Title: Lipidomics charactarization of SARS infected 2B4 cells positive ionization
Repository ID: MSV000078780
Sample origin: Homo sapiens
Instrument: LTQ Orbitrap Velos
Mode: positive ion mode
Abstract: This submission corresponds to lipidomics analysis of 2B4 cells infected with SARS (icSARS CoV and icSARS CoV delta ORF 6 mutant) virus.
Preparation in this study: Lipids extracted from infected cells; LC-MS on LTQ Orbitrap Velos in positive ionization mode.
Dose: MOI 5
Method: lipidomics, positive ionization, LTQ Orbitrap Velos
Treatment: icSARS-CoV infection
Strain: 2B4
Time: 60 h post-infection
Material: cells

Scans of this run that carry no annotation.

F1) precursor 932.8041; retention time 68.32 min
mz:649.5641, int:100 / mz:650.5753, int:78 / mz:676.5983, int:73 / mz:600.5380, int:54 / mz:675.6754, int:31 / mz:915.7609, int:29 / mz:599.5469, int:26 / mz:651.6759, int:9 / mz:626.5302, int:8 / mz:648.6058, int:8

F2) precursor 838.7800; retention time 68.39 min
mz:565.5252, int:100 / mz:564.5413, int:90 / mz:538.5324, int:49 / mz:539.5276, int:47 / mz:579.5491, int:43 / mz:578.5580, int:38 / mz:552.5292, int:33 / mz:553.5588, int:33 / mz:563.5477, int:27 / mz:551.5251, int:26

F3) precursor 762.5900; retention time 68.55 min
mz:184.0430, int:100 / mz:577.5650, int:24 / mz:185.0189, int:24 / mz:186.0751, int:9

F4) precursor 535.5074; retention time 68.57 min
mz:519.1408, int:100 / mz:281.1534, int:88 / mz:503.1415, int:45 / mz:307.2964, int:31 / mz:527.0516, int:27 / mz:225.1846, int:27 / mz:518.2173, int:26 / mz:517.4804, int:18 / mz:279.2809, int:18 / mz:237.2618, int:17

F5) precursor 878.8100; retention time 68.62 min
mz:579.5283, int:100 / mz:578.5721, int:92 / mz:605.5599, int:46 / mz:604.5746, int:37 / mz:577.5946, int:29 / mz:861.8153, int:29 / mz:603.5969, int:9 / mz:580.2203, int:5 / mz:550.5210, int:4

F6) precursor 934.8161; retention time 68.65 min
mz:589.6289, int:100 / mz:917.9349, int:91 / mz:652.5842, int:34 / mz:651.5707, int:31 / mz:674.7289, int:30 / mz:635.6326, int:26 / mz:649.6822, int:25 / mz:650.6318, int:23 / mz:916.9345, int:19 / mz:587.5696, int:17

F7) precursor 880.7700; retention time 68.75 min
mz:623.5378, int:100 / mz:599.5306, int:88 / mz:580.5615, int:54 / mz:579.5651, int:42 / mz:625.5480, int:41 / mz:581.5496, int:35 / mz:863.8346, int:22 / mz:606.5991, int:22 / mz:578.5568, int:17 / mz:607.5768, int:17

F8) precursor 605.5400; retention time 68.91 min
mz:265.2289, int:100 / mz:266.2241, int:79 / mz:247.2143, int:23 / mz:267.2220, int:22 / mz:530.5365, int:21 / mz:321.2647, int:20 / mz:322.2653, int:19 / mz:248.2104, int:18 / mz:340.2936, int:14 / mz:531.5403, int:13

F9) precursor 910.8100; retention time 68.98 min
mz:910.7977, int:100 / mz:650.5303, int:65 / mz:893.7980, int:48 / mz:626.5298, int:46 / mz:654.5696, int:39 / mz:580.5858, int:32 / mz:628.5268, int:27 / mz:565.6325, int:26 / mz:627.5182, int:26 / mz:625.5811, int:25

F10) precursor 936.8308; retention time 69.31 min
mz:919.9086, int:100 / mz:589.6398, int:36 / mz:637.5372, int:13 / mz:651.5977, int:11 / mz:654.6596, int:10 / mz:653.5591, int:8 / mz:918.9720, int:8 / mz:591.6033, int:8 / mz:676.5754, int:8 / mz:921.0286, int:6

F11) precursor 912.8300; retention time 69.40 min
mz:628.5671, int:100 / mz:895.8386, int:74 / mz:894.8593, int:71 / mz:627.5256, int:46 / mz:630.5754, int:30 / mz:652.5497, int:22 / mz:606.6633, int:17 / mz:629.5422, int:13 / mz:564.6545, int:11 / mz:565.5584, int:10

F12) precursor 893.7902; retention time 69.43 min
mz:563.5634, int:100 / mz:611.5662, int:48 / mz:651.5452, int:27 / mz:653.5611, int:16 / mz:313.2328, int:15 / mz:875.8162, int:9 / mz:637.5689, int:9 / mz:593.5596, int:7 / mz:594.5657, int:6 / mz:592.5556, int:4

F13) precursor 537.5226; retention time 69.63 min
mz:281.2369, int:100 / mz:225.2333, int:50 / mz:520.3300, int:43 / mz:155.1216, int:30 / mz:297.2449, int:30 / mz:141.1163, int:24 / mz:263.2699, int:24 / mz:504.1466, int:21 / mz:519.6311, int:18 / mz:169.2130, int:18

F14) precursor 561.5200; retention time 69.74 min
mz:307.2456, int:100 / mz:289.2603, int:46 / mz:135.0337, int:17 / mz:149.0697, int:14 / mz:543.4916, int:13 / mz:279.2279, int:13 / mz:163.0855, int:12 / mz:123.0259, int:11 / mz:237.1851, int:11 / mz:177.0839, int:10

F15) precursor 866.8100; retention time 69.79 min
mz:593.5735, int:100 / mz:592.5756, int:83 / mz:579.5562, int:60 / mz:567.5444, int:56 / mz:566.5584, int:56 / mz:578.5414, int:55 / mz:565.5314, int:40 / mz:866.8195, int:26 / mz:849.8030, int:26 / mz:553.5366, int:25

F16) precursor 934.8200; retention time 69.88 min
mz:934.8301, int:100 / mz:649.5294, int:39 / mz:650.5200, int:20 / mz:917.8646, int:16 / mz:634.5792, int:13 / mz:678.5716, int:12 / mz:653.5471, int:12 / mz:635.5706, int:10 / mz:677.5520, int:10 / mz:633.6221, int:9

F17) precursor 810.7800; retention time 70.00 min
mz:537.5200, int:100 / mz:630.7211, int:80 / mz:183.9887, int:78 / mz:551.5211, int:49 / mz:751.5336, int:41 / mz:793.7482, int:37 / mz:565.5500, int:35 / mz:648.7564, int:30 / mz:523.5350, int:23 / mz:625.6076, int:21

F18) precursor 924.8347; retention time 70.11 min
mz:907.9362, int:100 / mz:579.6394, int:41 / mz:577.6114, int:34 / mz:651.6768, int:22 / mz:625.5795, int:22 / mz:603.6324, int:9 / mz:906.6519, int:6 / mz:665.6752, int:5

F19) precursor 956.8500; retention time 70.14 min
mz:939.8901, int:100 / mz:657.6443, int:83 / mz:603.5970, int:31 / mz:629.5958, int:27 / mz:601.5552, int:16 / mz:659.6086, int:15 / mz:631.6394, int:14 / mz:655.6056, int:11 / mz:921.8972, int:9 / mz:635.6362, int:7

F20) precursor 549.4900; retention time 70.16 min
mz:237.1880, int:100 / mz:313.2529, int:100 / mz:265.1796, int:78 / mz:239.2103, int:61 / mz:211.1723, int:45 / mz:219.1261, int:44 / mz:540.9585, int:37 / mz:531.6454, int:32 / mz:293.3279, int:30 / mz:135.0829, int:27

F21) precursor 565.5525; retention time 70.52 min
mz:565.5584, int:100 / mz:253.2021, int:37 / mz:309.2660, int:32 / mz:281.2481, int:32 / mz:239.1922, int:26 / mz:297.2700, int:16 / mz:225.1908, int:16 / mz:169.1314, int:16 / mz:155.1611, int:15 / mz:183.1500, int:12

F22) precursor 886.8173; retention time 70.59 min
mz:184.0725, int:100 / mz:283.0183, int:31 / mz:803.5057, int:8 / mz:683.7718, int:7 / mz:834.1363, int:7 / mz:128.0116, int:7 / mz:534.5565, int:7 / mz:837.6785, int:7 / mz:312.8644, int:6 / mz:189.0048, int:6

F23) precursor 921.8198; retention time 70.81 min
mz:591.6023, int:100 / mz:639.6078, int:45 / mz:651.5715, int:25 / mz:653.5693, int:15 / mz:313.2195, int:14 / mz:903.8646, int:9 / mz:611.5745, int:5 / mz:369.2643, int:5

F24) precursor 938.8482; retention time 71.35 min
mz:938.8561, int:100 / mz:656.5579, int:19 / mz:628.5448, int:12 / mz:654.5735, int:11 / mz:682.5923, int:11 / mz:600.5172, int:9 / mz:655.5944, int:8 / mz:627.5536, int:6 / mz:653.5706, int:6 / mz:599.5818, int:6

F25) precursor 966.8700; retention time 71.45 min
mz:949.8909, int:100 / mz:620.6777, int:50 / mz:621.6085, int:35 / mz:683.6456, int:16 / mz:619.6486, int:15 / mz:681.5172, int:12 / mz:653.6400, int:9 / mz:667.7006, int:9 / mz:666.8047, int:9 / mz:685.7354, int:8

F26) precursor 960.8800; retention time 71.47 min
mz:661.6526, int:100 / mz:943.9199, int:94 / mz:660.6458, int:70 / mz:659.6194, int:50 / mz:604.5642, int:32 / mz:605.6238, int:31 / mz:658.6993, int:26 / mz:687.7059, int:25 / mz:633.7043, int:24 / mz:632.6447, int:21

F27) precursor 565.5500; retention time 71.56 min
mz:309.2802, int:100 / mz:281.2494, int:41 / mz:253.2346, int:40 / mz:297.2463, int:31 / mz:291.2686, int:30 / mz:169.1766, int:29 / mz:239.1864, int:27 / mz:155.1154, int:26 / mz:141.0755, int:22 / mz:183.2299, int:22

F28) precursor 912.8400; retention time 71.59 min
mz:912.8483, int:100 / mz:628.6078, int:25 / mz:656.5828, int:20 / mz:627.5627, int:14 / mz:630.6623, int:9 / mz:655.7220, int:8 / mz:652.5282, int:7 / mz:602.6094, int:7 / mz:574.4727, int:5 / mz:601.5866, int:4

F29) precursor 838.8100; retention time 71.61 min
mz:565.5629, int:100 / mz:653.6094, int:48 / mz:551.5475, int:39 / mz:564.5811, int:33 / mz:821.7947, int:20 / mz:579.5935, int:20 / mz:537.5406, int:17 / mz:539.6279, int:15 / mz:538.6285, int:13 / mz:563.6431, int:8

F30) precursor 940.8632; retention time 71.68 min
mz:923.9700, int:100 / mz:591.6774, int:24 / mz:595.7142, int:13 / mz:655.6848, int:10 / mz:922.8291, int:10 / mz:657.6722, int:7 / mz:641.7112, int:7 / mz:656.6743, int:6 / mz:594.7305, int:5

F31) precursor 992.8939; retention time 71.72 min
mz:975.9948, int:100 / mz:645.7253, int:33 / mz:693.7313, int:7

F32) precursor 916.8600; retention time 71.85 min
mz:899.8563, int:100 / mz:617.5827, int:99 / mz:603.5468, int:73 / mz:898.8239, int:34 / mz:631.6152, int:31 / mz:633.5984, int:25 / mz:660.7083, int:23 / mz:634.7272, int:21 / mz:589.5511, int:18 / mz:632.6534, int:17

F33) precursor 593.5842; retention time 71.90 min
mz:309.2690, int:100 / mz:584.9286, int:55 / mz:183.1113, int:47 / mz:281.2364, int:43 / mz:253.2143, int:39 / mz:291.2966, int:34 / mz:337.3730, int:28 / mz:169.2031, int:27 / mz:585.5587, int:26 / mz:267.2767, int:22

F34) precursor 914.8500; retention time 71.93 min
mz:897.9368, int:100 / mz:630.6262, int:51 / mz:629.6552, int:44 / mz:896.9408, int:22 / mz:631.6426, int:21 / mz:657.7009, int:19 / mz:658.6089, int:19 / mz:565.6494, int:19 / mz:628.7432, int:18 / mz:600.5919, int:13

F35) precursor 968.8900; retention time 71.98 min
mz:951.8210, int:100 / mz:620.6789, int:20 / mz:621.7756, int:19 / mz:619.7196, int:17 / mz:641.7260, int:11 / mz:684.7668, int:10 / mz:687.6948, int:9 / mz:669.6214, int:9 / mz:647.7885, int:7 / mz:665.5366, int:6

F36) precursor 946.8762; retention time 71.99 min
mz:647.6421, int:100 / mz:946.8697, int:99 / mz:673.6342, int:53 / mz:929.8723, int:47 / mz:645.6128, int:42 / mz:577.5499, int:40 / mz:605.5787, int:32 / mz:633.6307, int:26 / mz:591.5745, int:26 / mz:563.5111, int:26

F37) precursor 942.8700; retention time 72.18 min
mz:925.9035, int:100 / mz:659.3658, int:22 / mz:594.6411, int:12 / mz:924.9680, int:10 / mz:595.6641, int:10 / mz:615.7269, int:10 / mz:641.6561, int:7 / mz:593.5867, int:6 / mz:351.3065, int:5 / mz:643.6375, int:5

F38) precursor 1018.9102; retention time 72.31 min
mz:673.6840, int:100 / mz:1001.9048, int:62 / mz:719.6381, int:14 / mz:649.5764, int:7 / mz:651.5949, int:6 / mz:735.7291, int:6 / mz:736.7283, int:5

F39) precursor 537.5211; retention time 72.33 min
mz:281.2354, int:100 / mz:520.0371, int:70 / mz:225.1882, int:39 / mz:297.2421, int:27 / mz:263.3232, int:25 / mz:155.1745, int:24 / mz:239.2215, int:19 / mz:141.1564, int:19 / mz:169.1199, int:16 / mz:504.1903, int:15

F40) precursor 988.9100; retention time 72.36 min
mz:689.6877, int:100 / mz:688.6964, int:78 / mz:971.9597, int:52 / mz:604.5949, int:47 / mz:605.5920, int:42 / mz:687.6907, int:22 / mz:603.5802, int:16 / mz:661.6706, int:6 / mz:660.6354, int:6 / mz:717.7945, int:5

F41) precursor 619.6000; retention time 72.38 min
mz:363.3447, int:100 / mz:345.3631, int:54 / mz:391.3928, int:43 / mz:281.3365, int:23 / mz:373.3575, int:20 / mz:307.3282, int:19 / mz:337.3506, int:19 / mz:323.3218, int:17 / mz:265.2750, int:15 / mz:205.1346, int:12

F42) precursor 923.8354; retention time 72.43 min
mz:593.6379, int:100 / mz:639.6445, int:32 / mz:653.5982, int:16 / mz:667.6992, int:14 / mz:313.2363, int:14 / mz:655.6641, int:12 / mz:905.9632, int:9 / mz:594.3693, int:4 / mz:611.6074, int:4

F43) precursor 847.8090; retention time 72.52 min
mz:591.5919, int:100 / mz:563.5653, int:50 / mz:565.5850, int:20 / mz:579.5562, int:15 / mz:619.6854, int:5 / mz:537.5441, int:5 / mz:577.6315, int:4

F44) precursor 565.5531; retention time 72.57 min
mz:309.2701, int:100 / mz:253.2787, int:48 / mz:297.2451, int:40 / mz:291.2567, int:34 / mz:183.1531, int:29 / mz:155.0896, int:28 / mz:197.1490, int:26 / mz:169.1394, int:25 / mz:141.1343, int:23 / mz:281.2272, int:22

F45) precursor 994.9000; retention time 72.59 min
mz:977.9308, int:100 / mz:648.7296, int:35 / mz:649.7433, int:30 / mz:647.6578, int:15 / mz:664.7554, int:9 / mz:976.9863, int:8 / mz:738.6025, int:8 / mz:626.7217, int:6 / mz:653.7355, int:5 / mz:709.6577, int:5

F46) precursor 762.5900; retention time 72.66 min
mz:184.0242, int:100 / mz:184.9940, int:23 / mz:577.5568, int:16 / mz:185.9921, int:11

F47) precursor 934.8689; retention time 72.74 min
mz:661.6533, int:100 / mz:551.5264, int:53 / mz:633.6151, int:30 / mz:635.6303, int:19 / mz:579.5842, int:16 / mz:917.8642, int:16 / mz:689.6884, int:15 / mz:577.5436, int:13 / mz:549.5218, int:9 / mz:605.5888, int:7

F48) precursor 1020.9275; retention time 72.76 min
mz:1003.9802, int:100 / mz:673.6362, int:46 / mz:721.6765, int:17 / mz:985.9671, int:4

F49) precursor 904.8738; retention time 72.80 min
mz:605.5667, int:100 / mz:603.5746, int:54 / mz:577.5516, int:23 / mz:887.9426, int:18 / mz:631.6588, int:15 / mz:604.5321, int:12

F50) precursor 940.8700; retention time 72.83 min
mz:940.8621, int:100 / mz:684.6301, int:25 / mz:656.6684, int:12 / mz:658.5843, int:7 / mz:683.7265, int:6 / mz:574.5287, int:4 / mz:657.6081, int:4 / mz:655.7272, int:4 / mz:600.5851, int:4 / mz:573.5912, int:4

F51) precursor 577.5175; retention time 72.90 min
mz:577.5255, int:100 / mz:265.2011, int:59 / mz:239.1893, int:30 / mz:247.1900, int:14 / mz:321.2422, int:14 / mz:503.4906, int:10 / mz:313.2485, int:7 / mz:135.0645, int:5 / mz:165.0443, int:4 / mz:137.0285, int:4

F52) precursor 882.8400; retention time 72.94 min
mz:581.5701, int:100 / mz:580.5865, int:94 / mz:609.6075, int:47 / mz:608.6190, int:40 / mz:579.5839, int:27 / mz:552.5343, int:13 / mz:553.5662, int:10 / mz:607.6051, int:10 / mz:551.5549, int:5 / mz:882.8297, int:5

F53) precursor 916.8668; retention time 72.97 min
mz:916.8599, int:100 / mz:617.6642, int:23 / mz:603.6806, int:17 / mz:899.9360, int:15 / mz:589.7330, int:5 / mz:660.7347, int:5 / mz:634.6991, int:3 / mz:656.8469, int:3 / mz:881.6904, int:3 / mz:563.7826, int:2

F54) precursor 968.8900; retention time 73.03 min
mz:951.9351, int:100 / mz:623.7087, int:38 / mz:622.6725, int:35 / mz:647.6844, int:20 / mz:950.8336, int:17 / mz:621.8461, int:11 / mz:667.8336, int:10 / mz:886.9610, int:9 / mz:909.1686, int:9 / mz:641.1243, int:8

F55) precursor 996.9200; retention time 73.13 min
mz:979.8982, int:100 / mz:648.7106, int:25 / mz:649.7867, int:20 / mz:979.0074, int:13 / mz:647.6104, int:11 / mz:697.7121, int:11 / mz:669.8430, int:8 / mz:712.7136, int:8 / mz:627.5062, int:5 / mz:676.0246, int:5

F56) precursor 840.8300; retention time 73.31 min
mz:566.5843, int:100 / mz:567.5389, int:86 / mz:655.6420, int:74 / mz:565.5917, int:27 / mz:822.9942, int:18 / mz:823.8280, int:17 / mz:553.5851, int:16 / mz:552.6333, int:13 / mz:538.5450, int:11 / mz:656.5525, int:11

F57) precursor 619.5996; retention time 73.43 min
mz:363.3428, int:100 / mz:391.3915, int:63 / mz:345.3394, int:54 / mz:373.3856, int:36 / mz:281.2695, int:12 / mz:337.3164, int:10 / mz:233.1830, int:10 / mz:247.2378, int:9 / mz:219.1864, int:9 / mz:149.0978, int:8

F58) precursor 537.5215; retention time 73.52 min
mz:281.2114, int:100 / mz:520.0330, int:84 / mz:225.2043, int:43 / mz:297.2323, int:36 / mz:155.0694, int:33 / mz:521.1249, int:28 / mz:141.0557, int:23 / mz:263.2491, int:22 / mz:504.1621, int:20 / mz:239.2440, int:16

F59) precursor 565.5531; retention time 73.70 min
mz:309.3409, int:100 / mz:281.2680, int:63 / mz:253.2450, int:58 / mz:565.5450, int:39 / mz:169.1400, int:38 / mz:291.3047, int:36 / mz:141.1660, int:33 / mz:297.2667, int:33 / mz:183.2186, int:32 / mz:155.1818, int:29

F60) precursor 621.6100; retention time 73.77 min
mz:365.3483, int:100 / mz:364.4338, int:78 / mz:347.3305, int:77 / mz:337.3662, int:65 / mz:309.2672, int:61 / mz:281.2680, int:54 / mz:169.1602, int:47 / mz:197.2090, int:47 / mz:141.1538, int:41 / mz:297.2801, int:36

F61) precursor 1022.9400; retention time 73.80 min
mz:1005.9899, int:100 / mz:677.8030, int:20 / mz:675.6779, int:18 / mz:676.8057, int:11 / mz:1004.9813, int:8 / mz:738.7853, int:7 / mz:721.6985, int:7 / mz:673.7396, int:6

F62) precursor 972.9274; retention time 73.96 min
mz:972.9185, int:100 / mz:673.8103, int:41 / mz:956.0640, int:38 / mz:689.7328, int:17 / mz:954.9812, int:14 / mz:603.6779, int:12 / mz:690.7021, int:11 / mz:671.3586, int:11 / mz:648.8206, int:9 / mz:887.7496, int:8

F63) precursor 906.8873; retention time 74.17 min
mz:605.5536, int:100 / mz:607.6143, int:50 / mz:606.5703, int:29 / mz:579.6368, int:26 / mz:633.6216, int:20 / mz:577.6095, int:14 / mz:889.7888, int:14 / mz:647.5794, int:13 / mz:578.5182, int:11 / mz:604.6211, int:7

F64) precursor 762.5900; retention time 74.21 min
mz:184.0053, int:100 / mz:184.9903, int:24 / mz:186.0230, int:11 / mz:577.5640, int:10 / mz:744.5708, int:5

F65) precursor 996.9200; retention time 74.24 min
mz:979.9137, int:100 / mz:650.7808, int:24 / mz:649.7697, int:20 / mz:723.8670, int:20 / mz:651.8759, int:13 / mz:675.8544, int:10 / mz:611.6630, int:7 / mz:667.9272, int:6 / mz:978.8376, int:5 / mz:669.6992, int:5

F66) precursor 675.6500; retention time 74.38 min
mz:392.3922, int:100 / mz:393.4754, int:84 / mz:391.4209, int:68 / mz:373.3457, int:38 / mz:184.0509, int:29 / mz:657.5349, int:15 / mz:401.4574, int:14 / mz:233.2129, int:13 / mz:658.5288, int:9 / mz:247.2733, int:9

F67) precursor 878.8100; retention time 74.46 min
mz:577.5612, int:100 / mz:579.5521, int:100 / mz:605.5993, int:94 / mz:578.5828, int:27 / mz:861.8483, int:17 / mz:551.5263, int:9 / mz:604.6005, int:9 / mz:580.1607, int:5

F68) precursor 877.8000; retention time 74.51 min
mz:578.5502, int:100 / mz:604.5412, int:49 / mz:577.5438, int:44 / mz:603.5534, int:20 / mz:860.8558, int:18 / mz:606.5997, int:7 / mz:760.6996, int:7

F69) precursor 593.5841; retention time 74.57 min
mz:337.2905, int:100 / mz:281.2446, int:66 / mz:319.2928, int:55 / mz:297.2496, int:43 / mz:183.1867, int:41 / mz:197.1604, int:37 / mz:169.0919, int:35 / mz:211.1443, int:31 / mz:239.1649, int:30 / mz:584.8751, int:28

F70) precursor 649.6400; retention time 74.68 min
mz:392.3984, int:100 / mz:393.3886, int:45 / mz:374.3550, int:44 / mz:391.3694, int:40 / mz:373.3667, int:27 / mz:631.7000, int:14 / mz:365.4170, int:7 / mz:219.1485, int:7 / mz:169.1510, int:6 / mz:239.2475, int:5

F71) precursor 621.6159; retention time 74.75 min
mz:365.4117, int:100 / mz:347.3993, int:72 / mz:309.3393, int:54 / mz:297.3128, int:49 / mz:225.1981, int:47 / mz:211.1594, int:45 / mz:239.2773, int:45 / mz:169.1580, int:42 / mz:155.0987, int:39 / mz:183.2142, int:25

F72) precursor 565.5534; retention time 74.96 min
mz:309.2401, int:100 / mz:253.3174, int:56 / mz:291.3001, int:39 / mz:281.2567, int:37 / mz:183.1681, int:33 / mz:155.1154, int:27 / mz:297.2928, int:26 / mz:169.2206, int:23 / mz:141.1322, int:21 / mz:547.4649, int:21

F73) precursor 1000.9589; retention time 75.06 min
mz:983.6938, int:100 / mz:633.5120, int:43 / mz:701.7828, int:37 / mz:982.5231, int:36 / mz:718.7662, int:23 / mz:671.7235, int:20 / mz:881.6819, int:18 / mz:984.6207, int:17 / mz:944.6695, int:17 / mz:719.7731, int:16

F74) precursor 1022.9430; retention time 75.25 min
mz:677.7776, int:100 / mz:1006.0098, int:72 / mz:1004.9814, int:15 / mz:740.9534, int:8 / mz:735.6741, int:7 / mz:665.7754, int:7 / mz:664.6503, int:7 / mz:721.6855, int:7 / mz:311.2880, int:6 / mz:690.7260, int:5

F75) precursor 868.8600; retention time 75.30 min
mz:783.6561, int:100 / mz:595.6581, int:87 / mz:851.6684, int:39 / mz:586.5891, int:31 / mz:566.7441, int:30 / mz:850.6750, int:28 / mz:608.5679, int:26 / mz:613.6802, int:24 / mz:585.7183, int:23 / mz:626.7150, int:22

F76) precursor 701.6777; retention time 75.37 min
mz:419.4377, int:100 / mz:391.4348, int:77 / mz:401.4246, int:65 / mz:373.3737, int:38 / mz:683.7307, int:13 / mz:275.3013, int:10 / mz:363.3490, int:8 / mz:219.1787, int:8 / mz:289.3556, int:7 / mz:307.3207, int:7

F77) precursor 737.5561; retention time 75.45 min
mz:263.2678, int:100 / mz:719.8155, int:36 / mz:184.0842, int:29 / mz:663.6034, int:27 / mz:601.5851, int:16 / mz:425.4558, int:16 / mz:475.2964, int:15 / mz:613.6078, int:12 / mz:602.6028, int:11 / mz:378.2582, int:8

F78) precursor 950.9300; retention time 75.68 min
mz:677.7018, int:100 / mz:551.5607, int:57 / mz:950.9340, int:39 / mz:933.9487, int:17 / mz:565.6198, int:14 / mz:605.5976, int:14 / mz:663.7202, int:14 / mz:649.7061, int:11 / mz:691.6550, int:9 / mz:651.6884, int:6

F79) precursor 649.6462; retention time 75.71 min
mz:393.4771, int:100 / mz:375.4435, int:88 / mz:239.2457, int:75 / mz:337.2926, int:54 / mz:631.7092, int:52 / mz:297.2566, int:44 / mz:155.1289, int:41 / mz:169.1334, int:41 / mz:253.2444, int:41 / mz:211.2224, int:37

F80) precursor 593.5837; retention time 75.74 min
mz:309.3271, int:100 / mz:584.9014, int:71 / mz:325.3456, int:70 / mz:253.2166, int:56 / mz:575.5707, int:47 / mz:291.3386, int:45 / mz:585.5269, int:39 / mz:183.2266, int:34 / mz:281.2914, int:31 / mz:169.1962, int:30

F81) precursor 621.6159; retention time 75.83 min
mz:365.3564, int:100 / mz:347.3713, int:79 / mz:309.3117, int:63 / mz:239.2594, int:56 / mz:297.2536, int:52 / mz:225.1538, int:45 / mz:155.1288, int:45 / mz:169.1097, int:41 / mz:211.1822, int:41 / mz:197.1661, int:37

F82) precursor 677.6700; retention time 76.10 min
mz:660.5579, int:100 / mz:393.4029, int:84 / mz:392.4702, int:64 / mz:184.1082, int:59 / mz:659.6536, int:46 / mz:375.4632, int:42 / mz:374.4637, int:39 / mz:621.5414, int:37 / mz:391.4592, int:36 / mz:617.5340, int:29

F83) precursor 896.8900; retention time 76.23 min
mz:879.5512, int:100 / mz:551.5745, int:86 / mz:623.5738, int:48 / mz:577.6162, int:33 / mz:615.6657, int:32 / mz:637.6436, int:26 / mz:566.7365, int:25 / mz:837.6778, int:23 / mz:599.5421, int:18 / mz:613.6169, int:16

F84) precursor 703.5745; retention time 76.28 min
mz:184.0273, int:100 / mz:685.5801, int:20 / mz:364.3102, int:17 / mz:365.2421, int:15

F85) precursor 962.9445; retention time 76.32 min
mz:689.6876, int:100 / mz:663.7508, int:89 / mz:661.7933, int:84 / mz:577.5699, int:73 / mz:945.8602, int:26 / mz:579.7259, int:21 / mz:551.5024, int:19 / mz:688.4798, int:14 / mz:662.7216, int:13 / mz:605.5157, int:12

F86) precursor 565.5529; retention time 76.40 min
mz:309.2817, int:100 / mz:281.2733, int:72 / mz:548.1613, int:49 / mz:253.2346, int:38 / mz:291.3613, int:36 / mz:169.1716, int:31 / mz:225.2590, int:29 / mz:341.3892, int:25 / mz:239.2374, int:25 / mz:297.2950, int:20

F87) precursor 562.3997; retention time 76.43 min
mz:544.5469, int:100 / mz:545.4559, int:100 / mz:503.3707, int:36 / mz:554.1114, int:31 / mz:437.1047, int:19 / mz:475.3428, int:15 / mz:502.5067, int:15 / mz:516.4622, int:14 / mz:526.7107, int:14 / mz:380.1526, int:12

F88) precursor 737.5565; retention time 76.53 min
mz:263.2384, int:100 / mz:663.5063, int:51 / mz:719.6331, int:37 / mz:184.0801, int:24 / mz:613.4961, int:22 / mz:625.5743, int:16 / mz:455.3729, int:16 / mz:187.1118, int:11 / mz:677.6214, int:11 / mz:607.3738, int:11

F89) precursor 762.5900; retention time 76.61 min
mz:184.0258, int:100 / mz:184.9904, int:25 / mz:577.5634, int:13 / mz:186.0129, int:8 / mz:378.3195, int:4

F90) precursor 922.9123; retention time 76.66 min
mz:577.5535, int:100 / mz:905.5974, int:42 / mz:623.5609, int:27 / mz:649.7225, int:24 / mz:663.6448, int:10 / mz:635.6710, int:10 / mz:311.2623, int:10 / mz:592.5616, int:10 / mz:565.5741, int:9 / mz:591.5660, int:7

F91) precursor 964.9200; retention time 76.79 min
mz:663.6528, int:100 / mz:579.5585, int:97 / mz:691.6801, int:54

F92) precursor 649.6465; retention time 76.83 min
mz:393.4019, int:100 / mz:375.3715, int:93 / mz:239.1760, int:66 / mz:337.3006, int:62 / mz:169.1186, int:61 / mz:649.6381, int:56 / mz:297.2773, int:48 / mz:253.2275, int:43 / mz:211.1275, int:43 / mz:225.1544, int:39

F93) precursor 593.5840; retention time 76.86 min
mz:585.0407, int:100 / mz:309.3005, int:70 / mz:319.2769, int:45 / mz:337.3133, int:41 / mz:253.3198, int:37 / mz:141.0769, int:30 / mz:281.2548, int:28 / mz:576.5120, int:27 / mz:169.1529, int:26 / mz:575.4869, int:23

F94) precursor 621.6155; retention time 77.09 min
mz:337.3669, int:100 / mz:603.6014, int:93 / mz:309.3369, int:73 / mz:239.2973, int:55 / mz:169.1722, int:47 / mz:211.2367, int:45 / mz:155.1943, int:43 / mz:319.3532, int:40 / mz:291.2037, int:32 / mz:197.2411, int:30

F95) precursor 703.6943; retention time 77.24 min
mz:184.0213, int:100 / mz:685.6209, int:24 / mz:364.1714, int:18 / mz:365.2458, int:13 / mz:391.4332, int:12 / mz:373.4512, int:7 / mz:340.2954, int:6 / mz:401.4042, int:6 / mz:686.6051, int:4

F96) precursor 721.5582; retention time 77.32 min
mz:184.0263, int:100 / mz:595.3870, int:22 / mz:704.5054, int:21 / mz:606.4739, int:18 / mz:661.4637, int:17 / mz:184.9597, int:17 / mz:597.5505, int:10 / mz:703.7883, int:6 / mz:580.6641, int:6

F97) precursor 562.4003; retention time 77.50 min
mz:544.6010, int:100 / mz:545.4542, int:63 / mz:279.3134, int:55 / mz:527.4072, int:40 / mz:535.1336, int:33 / mz:340.8175, int:24 / mz:358.0343, int:22 / mz:337.3506, int:20 / mz:245.2406, int:19 / mz:514.5576, int:19

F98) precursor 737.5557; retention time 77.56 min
mz:263.3093, int:100 / mz:663.5455, int:56 / mz:719.6818, int:50 / mz:475.3783, int:37 / mz:720.6400, int:32 / mz:519.3431, int:32 / mz:301.2733, int:28 / mz:184.1286, int:27 / mz:245.2080, int:23 / mz:591.5788, int:23

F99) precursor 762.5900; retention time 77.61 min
mz:184.0313, int:100 / mz:185.0094, int:25 / mz:577.5580, int:14 / mz:186.1131, int:8

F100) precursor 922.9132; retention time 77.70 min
mz:577.5760, int:100 / mz:905.6819, int:53 / mz:649.7158, int:44 / mz:663.8054, int:35 / mz:592.6382, int:31 / mz:603.5369, int:17 / mz:594.4110, int:17 / mz:623.6498, int:16 / mz:904.7637, int:14 / mz:887.2104, int:14
